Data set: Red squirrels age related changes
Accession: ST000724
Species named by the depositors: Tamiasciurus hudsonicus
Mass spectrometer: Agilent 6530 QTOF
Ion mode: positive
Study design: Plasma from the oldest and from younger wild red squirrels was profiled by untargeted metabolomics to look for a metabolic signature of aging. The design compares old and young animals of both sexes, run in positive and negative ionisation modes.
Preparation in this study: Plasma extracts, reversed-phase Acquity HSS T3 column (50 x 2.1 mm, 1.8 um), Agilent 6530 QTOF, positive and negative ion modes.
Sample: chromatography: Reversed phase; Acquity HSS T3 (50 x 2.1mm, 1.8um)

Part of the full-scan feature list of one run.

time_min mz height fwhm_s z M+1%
25.69 869.596 3.8e3 15 - -
25.70 412.304 1.8e4 11 2 60
25.70 421.289 6.8e3 7 2 86
25.70 754.575 5.2e3 6 1 53
25.70 804.618 3.7e3 3 2 103
25.71 812.092 5.6e3 5 - -
25.72 806.106 7.8e3 5 2 104
25.72 809.105 7.5e3 6 1 65
25.74 506.361 1.3e4 7 1 30
25.74 808.092 1.1e4 6 - -
25.75 772.622 2.1e4 6 1 55
25.75 746.573 6.3e3 6 1 48
25.75 817.077 3.9e3 3 2 95
25.75 841.614 3.4e3 5 - -
25.75 768.556 3.2e3 5 1 44
25.75 438.793 4.7e3 6 2 62
25.75 872.573 3.3e3 4 - -
25.75 836.103 3.0e3 7 - -
25.76 339.183 6.0e3 7 - -
25.77 620.296 3.9e3 9 - -
25.77 868.564 3.4e3 4 - -
25.79 819.111 5.2e3 6 1 64
25.80 822.120 4.0e3 8 - -
25.80 823.119 3.5e3 8 - -
25.81 435.296 8.2e3 5 2 49
25.82 434.297 1.3e4 6 2 57
25.82 830.636 9.3e3 5 2 114
25.82 430.796 5.2e3 6 2 64
25.82 433.298 3.9e3 6 2 66
25.82 840.127 3.4e3 4 1 63
25.83 822.635 2.3e4 9 1 53
25.83 761.639 3.2e3 4 - -
25.84 906.590 1.2e4 7 1 70
25.84 895.621 3.9e3 5 - -
25.84 836.122 2.9e3 3 - -
25.85 844.619 1.5e4 8 1 57
25.85 836.643 8.3e3 5 - -
25.86 891.614 4.1e3 7 1 80
25.88 818.620 7.6e3 2 - -
25.88 639.497 7.0e3 5 1 43
25.88 761.645 5.0e3 4 - -
25.88 846.635 5.0e3 7 - -
25.88 821.629 4.0e3 9 - -
25.89 868.602 4.7e3 9 - -
25.89 780.573 3.6e3 8 1 60
25.90 831.691 5.4e3 6 - -
25.90 848.652 4.9e3 8 - -
25.90 754.575 4.2e3 9 1 53
25.90 783.614 3.5e3 7 1 72
25.91 849.677 4.6e3 3 - -
25.92 818.636 6.5e3 6 - -
25.92 906.758 4.8e3 15 - -
25.92 782.574 3.8e3 44 - -
25.92 832.666 3.6e3 3 - -
25.92 205.988 3.0e3 195 - -
25.93 685.555 1.6e4 13 1 48
25.93 689.518 6.7e3 6 - -
25.93 778.579 3.4e3 6 1 53
25.95 817.649 5.2e3 12 - -
25.95 143.032 3.6e3 5 - -
25.95 575.505 2.0e4 5 1 41
25.95 610.542 1.9e4 5 1 44
25.95 638.572 6.6e3 5 - -
25.95 313.274 4.5e3 5 1 23
25.95 316.234 4.5e3 6 2 46
25.95 639.565 3.4e3 4 - -
25.95 872.654 3.0e3 5 1 62
25.96 797.652 9.2e3 13 - -
25.98 909.551 5.1e3 37 - -
25.99 795.636 2.3e4 8 - -
25.99 849.686 3.2e3 4 - -
26.00 406.304 4.8e3 8 2 50
26.00 426.794 4.8e3 8 2 55
26.00 909.747 3.7e3 8 - -
26.01 787.661 7.5e3 8 - -
26.01 925.716 5.1e3 4 1 70
26.01 809.639 5.0e3 7 - -
26.01 864.646 3.4e3 9 1 65
26.04 182.970 6.1e3 64 - -
26.05 897.726 3.0e3 13 - -
26.07 419.311 7.2e3 6 1 19
26.07 879.716 3.8e3 4 - -
26.10 798.643 1.3e4 10 - -
26.10 660.557 3.8e3 7 1 53
26.11 870.638 8.2e3 6 1 60
26.12 848.658 1.8e4 8 1 62
26.12 895.721 7.5e3 19 - -
26.13 413.270 5.1e3 24 - -
26.13 686.559 4.6e3 25 - -
26.13 846.746 4.0e3 20 - -
26.14 784.659 5.5e3 5 1 75
26.14 673.584 3.2e3 15 1 53
26.15 727.564 1.6e4 19 1 51
26.15 906.769 4.6e3 22 - -
26.15 904.794 4.4e3 15 - -
26.15 896.740 3.3e3 6 - -
26.16 603.506 1.1e4 5 1 40
26.16 787.646 3.7e3 9 - -
26.16 847.705 3.2e3 4 - -
26.16 879.736 4.1e3 9 - -
26.16 891.717 3.7e3 19 - -
26.16 214.988 3.3e3 67 - -
26.17 825.672 7.6e3 9 1 51
26.19 953.755 3.1e3 27 1 69
26.20 627.535 4.1e3 37 1 45
26.20 847.693 3.6e3 3 - -
26.20 714.451 3.1e3 6 - -
26.21 601.519 2.1e4 5 1 42
26.21 664.587 1.1e4 6 - -
26.21 772.620 6.9e3 8 - -
26.21 619.527 6.7e3 6 1 46
26.21 329.242 6.2e3 6 2 44
26.21 773.630 5.6e3 6 - -
26.21 701.548 4.4e3 26 1 52
26.21 951.726 3.1e3 7 1 73
26.21 657.485 3.1e3 7 1 52
26.21 699.475 3.1e3 5 1 68
26.21 748.621 7.6e3 7 1 49
26.21 650.570 3.7e3 6 1 54
26.23 909.724 1.7e4 6 1 57
26.24 770.604 3.7e3 6 1 59
26.24 794.603 3.7e3 8 - -
26.25 794.610 3.7e3 4 1 65
26.26 419.311 8.7e3 7 2 55
26.26 824.649 7.8e3 13 - -
26.26 802.655 4.7e3 5 - -
26.26 846.636 3.2e3 6 - -
26.27 810.660 6.4e3 5 - -
26.27 835.664 6.1e3 6 - -
26.27 895.719 4.5e3 5 - -
26.28 780.580 4.0e3 8 1 65
26.29 730.576 5.9e3 8 1 49
26.30 809.639 3.8e3 7 - -
26.32 848.679 3.6e3 8 - -
26.33 905.769 7.1e3 35 - -
26.33 691.532 6.1e3 5 1 47
26.33 928.751 4.3e3 29 - -
26.33 932.776 4.0e3 35 - -
26.33 74.097 3.1e3 34 - -
26.34 897.735 3.8e3 24 - -
26.34 957.772 3.2e3 8 - -
26.35 901.727 1.0e4 35 - -
26.35 876.798 1.0e4 22 - -
26.35 691.541 5.2e3 6 1 54
26.35 665.525 3.4e3 4 - -
26.35 849.685 3.3e3 10 1 50
26.36 931.770 7.0e3 34 - -
26.36 182.969 6.1e3 14 - -
26.36 924.781 3.1e3 15 - -
26.38 695.575 2.0e4 11 1 52
26.38 669.559 1.9e4 11 1 51
26.38 907.772 1.8e4 26 1 62
26.38 671.574 1.8e4 11 1 46
26.38 369.352 1.6e4 34 1 34
26.38 825.680 9.0e3 7 1 52
26.38 927.744 5.5e3 35 - -
26.38 846.738 3.6e3 4 - -
26.38 891.742 3.5e3 7 - -
26.38 943.736 3.3e3 22 - -
26.38 689.571 3.1e3 9 - -
26.39 929.757 1.0e4 33 1 66
26.39 877.795 6.9e3 19 1 41
26.40 904.813 7.0e3 10 - -
26.40 903.749 6.9e3 34 - -
26.40 902.749 6.5e3 33 - -
26.40 875.715 4.7e3 10 - -
26.41 703.565 1.0e4 8 1 54
26.41 629.515 6.5e3 7 1 41
26.41 933.739 4.3e3 6 - -
26.41 917.734 3.4e3 28 - -
26.41 775.632 3.7e3 5 - -
26.41 941.721 3.7e3 35 - -
26.42 919.742 5.4e3 17 1 65
26.42 884.763 3.9e3 21 - -
26.42 815.682 3.0e3 5 - -
26.44 935.737 6.6e3 7 1 66
26.46 774.637 5.9e3 11 1 62
26.46 909.564 5.1e3 6 1 62
26.46 110.009 3.2e3 124 - -
26.47 871.623 3.6e3 14 - -
26.48 812.648 7.0e3 9 - -
26.48 796.622 6.3e3 8 1 66
26.48 422.299 4.3e3 7 2 51
26.49 882.590 1.4e4 8 1 66
26.49 806.634 5.6e3 6 2 93
26.49 825.650 5.1e3 7 - -
26.49 442.810 4.2e3 8 2 65
26.49 593.501 3.2e3 8 - -
26.49 840.642 3.1e3 6 - -
26.50 846.636 7.8e3 7 1 61
26.51 551.502 6.0e3 7 1 40
26.51 867.617 5.8e3 9 1 78
26.51 877.645 4.0e3 3 1 64
26.51 872.616 3.7e3 9 1 57
26.51 844.619 3.2e3 7 1 65
26.53 905.760 3.1e3 6 - -
26.54 876.779 4.9e3 6 - -
26.54 875.701 3.6e3 9 - -
26.54 902.740 3.4e3 6 - -
26.54 904.786 3.0e3 6 - -
